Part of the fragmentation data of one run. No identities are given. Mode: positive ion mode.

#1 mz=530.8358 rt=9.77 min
{"mzs": [80.9489,90.9763,122.0843,132.9915,158.9641,175.9397,200.9589,218.9130,226.9519,261.2270,358.9486,454.9494,463.2069,484.7787],
 "intensities": [78,372,78,75,142,107,107,84,999,75,81,134,93,96]}

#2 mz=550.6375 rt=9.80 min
{"mzs": [200.1116,200.9522,210.1159,216.9214,237.0829,247.2284,282.2760,296.3294,297.3085,298.3472,300.3518,312.9848,322.2309,493.3156],
 "intensities": [95,170,95,131,89,101,84,89,86,999,89,89,122,84]}

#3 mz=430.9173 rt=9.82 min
{"mzs": [90.9768,158.9366,158.9639,175.0233,226.9515,243.0797,275.1112,294.9514,361.9939,365.1361,428.2430,428.3328,429.2946,429.3581],
 "intensities": [196,68,310,64,999,66,61,61,80,71,78,71,231,76]}

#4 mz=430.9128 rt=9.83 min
{"mzs": [90.9772,132.9878,158.9658,159.1191,159.9569,165.0872,226.9516,298.3274,316.9741,363.8965,428.2636,428.3079,429.2785,429.3288],
 "intensities": [211,74,172,77,90,88,999,77,85,71,85,82,421,93]}

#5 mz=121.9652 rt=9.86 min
{"mzs": [83.0600,95.0611,96.0425,98.9463,121.9657],
 "intensities": [97,86,89,202,999]}

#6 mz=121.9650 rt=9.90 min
{"mzs": [107.0604,108.0660,121.9650],
 "intensities": [84,107,999]}

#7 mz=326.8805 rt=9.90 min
{"mzs": [87.9799,90.9771,92.9787,104.0067,144.0798,158.9630,169.9513,190.0241,190.9047,190.9795,191.0648,257.1015,261.8590,325.1151],
 "intensities": [30,999,46,41,48,612,33,44,117,35,30,35,35,38]}

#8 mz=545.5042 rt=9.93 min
{"mzs": [157.1287,158.9630,184.8907,190.9438,205.0072,226.9526,298.3448,306.9013,308.8944,352.9549,378.9031,431.8717,479.2075,545.5021],
 "intensities": [189,170,339,226,182,232,258,201,176,207,214,258,170,999]}

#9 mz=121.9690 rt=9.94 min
{"mzs": [107.0572,121.9665],
 "intensities": [46,999]}

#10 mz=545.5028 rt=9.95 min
{"mzs": [90.9782,158.9686,172.9867,226.9534,227.0298,235.9651,273.1483,298.3465,309.0240,331.9507,345.2267,345.9380,352.8931,431.8641],
 "intensities": [450,433,433,649,433,466,616,999,466,732,500,416,466,500]}

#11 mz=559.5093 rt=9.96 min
{"mzs": [90.9786,158.9605,161.0083,190.9741,226.9558,227.9575,352.8991,390.9709,399.2331,431.8845,515.0089,557.2698,557.4777,557.5781],
 "intensities": [359,747,310,281,999,291,563,291,272,301,398,388,398,349]}

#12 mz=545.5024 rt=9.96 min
{"mzs": [86.9939,87.0462,101.0674,216.9924,226.9498,229.8981,243.9503,247.0020,268.9021,331.9454,409.0028,542.5396,543.3242,545.5004],
 "intensities": [209,224,268,216,418,209,239,209,239,373,224,343,447,999]}

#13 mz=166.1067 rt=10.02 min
{"mzs": [84.0805,123.0910,124.0873,125.0721,126.1011,148.0844,149.0689,149.0888],
 "intensities": [27,23,999,48,22,60,27,44]}

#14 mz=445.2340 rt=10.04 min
{"mzs": [140.0704,169.0883,181.0872,195.9741,235.0037,235.9651,252.9824,281.9206,295.1518,378.1754,396.9533,443.2697,443.3364,445.2384],
 "intensities": [81,77,110,135,81,81,81,87,81,97,116,113,999,973]}

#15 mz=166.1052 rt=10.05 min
{"mzs": [109.0741,120.9976,122.0677,122.9991,124.0863,125.0700,125.0885,138.1019,148.0866,149.0846,150.0711],
 "intensities": [25,41,37,51,999,48,30,25,94,88,25]}

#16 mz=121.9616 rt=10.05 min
{"mzs": [121.9660,122.0958],
 "intensities": [999,275]}

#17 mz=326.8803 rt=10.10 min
{"mzs": [90.9770,104.0120,122.9893,141.0873,158.9650,190.8946,208.9801,240.8685,240.9877,261.9026,283.9021,286.9033,286.9646,325.0549],
 "intensities": [999,38,40,41,615,38,50,41,43,40,58,46,38,43]}

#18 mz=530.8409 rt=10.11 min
{"mzs": [90.9778,147.0103,158.9641,217.0875,226.9536,240.9792,263.9543,269.1351,331.9466,362.9296,409.2213,484.9068,529.1853,529.2704],
 "intensities": [454,77,266,88,999,120,114,82,98,128,74,77,80,96]}

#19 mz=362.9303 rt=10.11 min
{"mzs": [90.9774,158.9638,165.0991,224.1385,225.0708,226.9527,229.0786,233.0868,301.2640,305.1344,307.0775,347.1828,361.1387,361.2187],
 "intensities": [748,555,55,55,62,999,76,98,55,53,79,67,50,86]}

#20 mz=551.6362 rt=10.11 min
{"mzs": [90.9750,158.9651,205.0612,216.9212,226.9559,265.2715,296.3279,298.3489,313.9508,314.9844,316.1442,366.2119,408.0860,551.6342],
 "intensities": [44,37,33,48,27,22,31,342,23,25,22,24,24,999]}

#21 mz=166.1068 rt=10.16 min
{"mzs": [80.9480,82.0649,107.0624,112.0961,123.9286,124.0662,124.0867,125.0659,125.0825,148.0869,150.0697],
 "intensities": [63,31,48,29,29,40,999,46,95,40,48]}

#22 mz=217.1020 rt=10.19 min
{"mzs": [80.9497,82.9344,90.9768,148.9275,151.9439,162.0793,173.1098,173.9908,199.0977,200.1669,202.0860,215.2510,217.1058],
 "intensities": [280,67,235,84,61,55,84,112,80,74,132,80,999]}

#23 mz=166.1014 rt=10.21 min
{"mzs": [83.0585,123.0931,124.0862,125.0856,125.1115,126.0701,149.0791],
 "intensities": [39,31,999,71,38,90,74]}

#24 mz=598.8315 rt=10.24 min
{"mzs": [90.9754,158.9646,193.0569,226.9513,231.0622,235.9631,294.9377,331.9408,337.1086,341.1605,362.9396,504.9286,505.9386,596.3796],
 "intensities": [210,255,65,999,98,71,224,96,77,67,243,203,71,117]}

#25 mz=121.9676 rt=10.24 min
{"mzs": [83.0638,121.9665],
 "intensities": [113,999]}

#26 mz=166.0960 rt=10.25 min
{"mzs": [80.9478,81.0410,83.0450,84.0371,85.0434,108.0064,109.0033,124.0498,124.0863,125.0833,148.0892,166.0990],
 "intensities": [25,32,23,31,29,23,58,39,850,35,73,999]}

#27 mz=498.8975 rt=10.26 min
{"mzs": [90.9751,150.1064,158.9648,226.9518,294.9361,345.2543,362.9178,362.9414,365.0749,365.1385,429.0173,454.8722,456.0896,497.2661],
 "intensities": [210,52,500,999,116,54,59,69,55,85,62,55,68,78]}

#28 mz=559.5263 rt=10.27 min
{"mzs": [90.9778,158.9674,191.0219,226.9520,229.0109,233.0300,295.8862,310.9160,311.1485,405.1109,420.3253,420.8964,556.9699,559.5192],
 "intensities": [63,93,50,105,36,39,40,38,39,57,38,43,47,999]}

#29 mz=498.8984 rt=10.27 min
{"mzs": [87.0431,90.9765,158.9648,226.9512,294.9378,306.9991,310.1537,362.8825,362.9230,365.1273,430.8889,432.9573,453.0044,496.3317],
 "intensities": [111,383,268,999,103,62,72,75,143,60,83,70,64,87]}

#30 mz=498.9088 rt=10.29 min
{"mzs": [90.9765,158.9649,168.0692,178.9699,184.8920,226.9518,294.9361,295.1503,326.1280,356.9027,362.9236,365.1155,430.9084,497.2745],
 "intensities": [549,406,80,83,141,999,77,152,77,97,116,80,94,94]}

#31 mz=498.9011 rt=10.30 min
{"mzs": [87.9774,158.9639,226.9517,273.1334,297.1282,307.1606,316.9492,318.0033,330.1776,362.9315,363.2086,392.0931,456.9723,497.3361],
 "intensities": [75,166,999,94,153,75,78,70,86,195,115,75,70,115]}

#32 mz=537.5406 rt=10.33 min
{"mzs": [158.9605,190.0221,226.9547,226.9788,281.3008,282.2812,283.2847,299.3108,300.3122,336.9339,466.9996,520.5230,534.5653,537.5411],
 "intensities": [78,42,53,45,216,999,272,186,40,43,44,63,45,989]}

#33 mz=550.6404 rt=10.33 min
{"mzs": [149.8285,243.9416,298.3494,299.3519,329.2529,345.2386,384.9824,418.9549,482.9549,530.3409,530.8505,548.4725,548.6145,550.6324],
 "intensities": [10,11,101,19,11,12,11,11,15,10,10,13,19,999]}

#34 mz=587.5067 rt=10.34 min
{"mzs": [90.9820,158.9649,179.0299,195.9715,226.9586,243.9532,309.0697,309.2880,327.1709,352.9010,381.0043,383.0094,407.9881,587.5004],
 "intensities": [164,134,79,88,76,96,85,82,76,82,99,91,85,999]}

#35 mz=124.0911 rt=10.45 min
{"mzs": [83.0619,84.0559,124.0879],
 "intensities": [43,6,999]}

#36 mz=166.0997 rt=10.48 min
{"mzs": [83.0583,84.0536,107.0613,112.1077,121.0330,123.9296,124.0876,125.0472,125.0868,126.1288,136.1008,149.0791,166.0981],
 "intensities": [40,37,116,43,37,54,788,25,98,40,37,34,999]}

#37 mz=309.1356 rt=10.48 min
{"mzs": [90.9753,95.0842,174.9411,207.1058,235.0852,240.0669,241.0473,242.0442,263.9612,293.1462,305.0470,307.1128,307.1924,309.1334],
 "intensities": [90,55,64,148,132,77,64,93,122,77,100,168,58,999]}

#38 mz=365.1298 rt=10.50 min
{"mzs": [90.9762,123.0420,133.0991,158.9382,158.9635,175.0356,184.8978,226.9521,235.0810,265.1035,280.1671,283.0182,305.1799,363.2145],
 "intensities": [999,78,71,75,811,78,97,950,75,78,114,75,84,172]}

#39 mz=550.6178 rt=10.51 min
{"mzs": [170.0391,226.9556,231.9633,269.8957,298.3528,299.3494,331.1947,347.0305,452.6966,457.2232,481.2214,504.9423,518.3466,547.7554],
 "intensities": [204,321,191,210,999,376,204,216,222,222,210,197,222,222]}

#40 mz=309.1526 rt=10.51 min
{"mzs": [83.0859,90.9753,107.9644,145.0775,152.1005,172.9855,183.0599,191.0329,195.9697,203.0546,226.9573,237.1032,240.9708,263.9597],
 "intensities": [470,450,392,392,489,999,685,470,959,411,372,587,685,529]}

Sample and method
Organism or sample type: Homo sapiens
MS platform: impact
This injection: time: day 18; clinical group: healthy; method: C18 reverse phase, ESI positive, Maxis Impact HD; extract: ethanol-water (9:1); material: feces
Dataset: Malawi Legume Study
Repository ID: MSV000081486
